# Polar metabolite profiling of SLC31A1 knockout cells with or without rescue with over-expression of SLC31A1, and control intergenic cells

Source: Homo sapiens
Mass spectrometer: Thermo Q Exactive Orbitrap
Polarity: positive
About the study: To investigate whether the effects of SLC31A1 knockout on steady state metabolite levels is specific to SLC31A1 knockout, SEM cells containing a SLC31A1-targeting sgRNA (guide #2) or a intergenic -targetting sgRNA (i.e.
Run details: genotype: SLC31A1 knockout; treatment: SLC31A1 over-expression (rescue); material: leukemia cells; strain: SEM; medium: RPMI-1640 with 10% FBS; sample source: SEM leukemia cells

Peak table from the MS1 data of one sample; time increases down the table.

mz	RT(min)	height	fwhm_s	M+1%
236.051	12.00	2.4e5	11	-
590.090	12.00	2.1e5	13	-
82.014	12.00	1.9e5	13	-
270.002	12.00	1.9e5	11	-
831.754	12.00	1.6e5	55	-
239.139	12.03	1.7e6	448	16
217.045	12.03	9.8e5	13	-
322.077	12.03	7.1e5	13	16
308.091	12.03	5.5e5	13	-
505.069	12.03	3.5e5	13	-
244.191	12.03	2.7e5	418	-
200.164	12.03	2.5e5	445	-
313.176	12.03	1.9e5	200	-
294.082	12.03	1.8e5	23	-
276.196	12.03	1.7e5	60	-
352.087	12.03	1.6e5	18	-
338.342	12.03	1.6e5	138	-
263.087	12.05	2.5e6	13	9
262.050	12.05	1.5e6	24	-
245.077	12.05	1.2e6	13	9
212.164	12.05	2.5e5	448	-
259.056	12.05	2.2e5	31	-
686.972	12.05	1.7e5	11	-
375.224	12.05	1.7e5	11	-
249.072	12.08	7.2e5	13	-
198.112	12.08	2.3e5	448	-
523.972	12.11	1.4e6	15	20
524.956	12.11	5.2e5	15	-
528.926	12.11	3.1e5	16	37
261.072	12.11	2.4e5	13	-
564.999	12.11	2.2e5	13	-
444.032	12.13	1.3e6	18	11
506.961	12.13	5.9e5	34	-
569.954	12.13	2.2e5	16	-
528.941	12.19	2.3e5	18	-
766.778	12.19	1.9e5	10	-
284.197	12.22	7.3e5	192	18
262.888	12.22	1.7e5	8	-
142.939	12.24	2.9e5	11	-
310.009	12.24	2.4e5	13	-
341.003	12.24	2.0e5	19	-
164.920	12.24	1.7e5	11	-
215.016	12.30	2.7e5	13	-
73.076	12.30	2.2e5	11	-
256.030	12.30	2.2e5	13	-
364.203	12.32	5.8e5	18	36
297.057	12.32	3.3e5	13	-
185.128	12.32	2.6e5	26	-
331.007	12.32	1.7e5	15	-
369.250	12.38	1.8e6	21	17
155.081	12.38	3.2e5	53	-
185.092	12.38	1.8e5	42	-
505.960	12.40	2.0e6	15	-
546.988	12.40	5.2e5	13	22
527.941	12.40	3.8e5	16	-
522.988	12.40	3.6e5	15	-
507.961	12.40	3.1e5	13	-
606.085	12.46	2.5e5	13	-
191.139	12.49	2.5e5	21	-
343.234	12.49	2.1e5	21	-
115.087	12.57	1.5e6	16	6
328.075	12.59	8.2e5	11	10
306.093	12.59	8.1e5	11	10
70.065	12.59	3.1e5	26	-
263.087	12.59	1.9e5	13	-
147.113	12.59	1.8e5	16	-
129.139	12.62	1.2e6	29	8
112.050	12.62	9.0e5	46	5
112.112	12.62	5.0e5	33	-
245.233	12.62	1.8e5	34	-
189.135	12.67	3.7e5	20	-
988.823	12.73	1.7e5	31	-
243.158	12.76	4.1e5	21	27
424.102	12.76	3.2e5	13	-
88.076	12.78	1.6e6	263	-
243.061	12.78	2.7e5	15	-
988.529	12.78	2.3e5	28	-
243.965	12.81	9.2e5	24	8
218.186	12.81	9.0e5	31	13
988.708	12.81	2.1e5	26	-
234.077	12.84	5.3e5	45	-
284.991	12.84	3.5e5	24	-
988.647	12.84	2.1e5	28	-
464.941	12.86	3.0e5	20	-
130.086	12.86	2.6e5	39	-
259.939	12.86	1.8e5	29	-
175.144	12.89	5.3e5	16	10
261.121	12.89	3.4e5	50	-
158.117	12.89	2.2e5	44	-
255.097	12.92	2.1e5	34	-
988.765	12.92	2.1e5	11	-
200.103	12.92	1.8e5	38	-
988.589	12.95	1.9e5	24	-
563.978	13.08	1.5e6	15	23
545.965	13.08	9.2e5	16	27
586.994	13.08	7.4e5	18	26
562.994	13.08	3.7e5	16	-
585.960	13.08	3.0e5	18	-
545.983	13.08	2.5e5	13	-
567.948	13.08	2.4e5	18	31
405.010	13.08	1.6e5	15	-
581.005	13.08	1.6e5	15	-
250.038	13.11	3.1e5	13	-
162.961	13.16	2.2e5	23	-
152.057	13.19	6.0e5	33	-
184.943	13.19	2.0e5	24	-
216.632	13.44	2.7e5	24	22
779.884	13.46	2.8e5	31	-
779.519	13.49	5.4e5	65	-
176.092	13.49	2.0e5	28	-
714.727	13.54	8.7e5	39	-
715.061	13.54	2.8e5	11	-
89.107	13.57	1.6e6	71	-
714.643	13.57	9.8e5	49	-
779.428	13.57	5.0e5	55	-
714.894	13.57	4.8e5	42	-
857.270	13.57	2.1e5	36	70
779.702	13.60	5.3e5	58	-
204.171	13.60	2.7e5	42	-
857.370	13.60	2.6e5	55	-
714.977	13.63	3.8e5	37	-
779.975	13.63	2.2e5	16	-
780.065	13.63	1.7e5	13	-
154.123	13.65	6.9e5	19	-
779.611	13.65	6.8e5	57	-
84.081	13.65	3.4e5	23	-
714.393	13.65	3.3e5	10	-
154.130	13.65	1.7e5	18	-
705.939	13.65	1.6e5	24	-
714.560	13.68	7.2e5	31	-
136.100	13.68	3.5e5	15	-
90.095	13.68	3.0e5	21	-
857.471	13.68	3.0e5	39	-
129.102	13.68	2.6e5	23	-
128.071	13.68	1.8e5	44	-
114.091	13.71	2.1e6	19	-
168.138	13.71	7.0e5	458	-
212.055	13.71	3.6e5	13	-
425.140	13.71	3.2e5	11	-
857.571	13.71	2.7e5	42	-
988.529	13.71	1.6e5	23	-
665.129	13.73	1.4e6	10	25
366.041	13.73	1.1e6	15	13
276.071	13.73	7.5e5	13	14
286.055	13.73	7.5e5	13	15
779.793	13.73	5.9e5	15	-
194.045	13.73	4.1e5	11	-
555.147	13.73	4.0e5	8	21
388.023	13.73	4.0e5	16	-
258.061	13.73	3.9e5	13	-
453.172	13.73	2.7e5	10	-
857.169	13.73	2.3e5	6	82
422.036	13.73	2.2e5	13	-
250.051	13.73	2.2e5	13	-
407.055	13.73	2.0e5	13	-
382.015	13.73	2.0e5	13	-
687.112	13.73	1.9e5	10	-
385.073	13.73	1.7e5	15	-
617.948	13.73	1.7e5	16	-
621.570	13.73	1.6e5	15	-
714.476	13.76	4.6e5	47	157
111.092	13.84	1.8e6	239	-
392.288	13.84	1.9e5	448	-
156.138	13.87	1.8e5	451	-
144.982	13.95	1.2e6	32	-
120.102	13.95	4.4e5	191	-
706.082	13.95	1.6e5	28	-
111.092	13.98	1.7e6	13	-
70.065	13.98	5.8e5	10	-
193.133	13.98	2.4e5	446	-
710.363	13.98	2.1e5	19	-
87.092	14.03	1.9e6	244	-
138.105	14.03	4.2e5	6	-
116.071	14.06	2.1e6	13	-
175.136	14.06	3.8e5	13	-
175.099	14.06	3.1e5	10	-
177.126	14.06	2.3e5	18	-
166.064	14.06	1.6e5	235	-
175.180	14.08	6.8e5	21	-
185.117	14.08	2.6e5	24	-
116.107	14.08	2.2e5	331	-
248.197	14.08	2.1e5	66	-
779.155	14.08	1.9e5	11	-
175.127	14.11	2.3e6	24	-
175.111	14.11	2.3e6	15	-
197.101	14.11	1.1e6	19	-
175.108	14.11	8.9e5	18	-
175.106	14.11	5.2e5	16	-
175.182	14.11	5.2e5	10	-
253.096	14.11	5.0e5	24	-
175.134	14.11	3.5e5	13	-
219.108	14.11	3.1e5	19	-
116.071	14.14	2.3e6	16	8
131.081	14.14	8.9e5	47	-
128.953	14.14	6.3e5	42	-
219.083	14.14	5.0e5	16	-
112.087	14.14	4.6e5	45	-
113.071	14.14	4.4e5	58	-
174.088	14.14	3.7e5	29	-
185.134	14.14	3.4e5	24	-
